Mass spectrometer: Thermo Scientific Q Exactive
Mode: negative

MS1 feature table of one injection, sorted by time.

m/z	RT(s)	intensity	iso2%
320.997	552	1.1e5	-
117.929	552	1.1e5	-
448.102	552	8.9e4	-
198.954	552	7.9e4	-
332.916	552	7.9e4	-
284.096	552	7.2e4	-
314.905	552	6.8e4	-
378.955	552	6.5e4	-
327.181	552	6.1e4	-
433.135	552	5.5e4	-
153.868	552	4.8e4	-
163.063	552	4.6e4	-
327.086	552	4.5e4	-
329.922	552	4.3e4	-
90.010	552	3.9e4	-
200.048	553	3.8e5	31
118.066	553	3.3e5	-
340.033	553	2.4e5	-
445.091	553	1.9e5	-
312.908	553	1.3e5	-
99.926	553	8.9e4	-
342.029	553	8.2e4	-
136.893	553	6.5e4	-
130.051	553	5.9e4	-
148.970	553	5.9e4	-
258.921	553	5.7e4	-
160.935	553	4.8e4	-
263.997	553	4.5e4	-
311.912	553	4.4e4	-
155.071	553	4.3e4	-
169.123	553	4.3e4	-
187.097	553	4.3e4	-
159.103	553	4.1e4	-
224.056	553	4.0e4	-
171.139	555	3.6e5	-
204.064	555	3.0e5	-
302.106	555	2.5e5	-
322.061	555	1.9e5	-
72.009	555	1.8e5	-
249.049	555	1.8e5	-
146.061	555	1.6e5	-
158.939	555	9.4e4	-
262.048	555	8.3e4	-
168.041	555	7.5e4	-
538.193	555	6.8e4	-
194.046	555	6.2e4	-
577.204	555	6.1e4	-
221.800	555	6.0e4	-
117.034	555	5.9e4	-
185.082	555	5.6e4	-
159.066	555	5.0e4	-
157.050	555	5.0e4	-
378.214	555	4.8e4	-
411.088	555	4.5e4	-
123.858	555	4.1e4	-
250.145	555	4.0e4	-
334.152	556	1.2e5	-
89.051	556	9.8e4	-
147.101	556	9.6e4	-
338.037	556	6.8e4	-
214.833	556	6.7e4	-
391.125	556	6.0e4	-
316.890	556	5.2e4	-
159.086	556	4.9e4	-
532.175	556	4.6e4	-
238.004	556	4.2e4	-
403.074	556	4.1e4	-
148.040	558	1.6e5	-
248.054	558	1.2e5	-
145.040	558	5.8e4	-
279.989	558	5.7e4	-
427.118	558	5.5e4	-
196.025	558	4.2e4	-
124.905	558	4.2e4	-
371.104	558	4.2e4	-
127.897	559	4.5e5	-
216.051	559	1.0e5	-
158.061	559	1.0e5	-
210.041	559	9.0e4	-
209.949	559	8.8e4	-
409.091	559	7.8e4	-
137.024	559	7.2e4	-
229.009	559	7.0e4	-
145.050	559	6.8e4	-
192.030	559	6.2e4	-
385.108	559	4.6e4	-
304.033	559	4.4e4	-
167.035	559	4.3e4	-
262.022	560	6.9e4	-
88.998	560	5.7e4	-
99.020	560	4.4e4	-
177.905	560	4.1e4	-
144.045	562	1.4e5	-
216.088	562	9.8e4	-
180.066	562	4.1e4	-
189.070	563	4.3e5	-
88.040	563	3.1e5	-
164.036	563	6.5e4	-
280.050	563	5.3e4	-
80.917	563	4.5e4	-
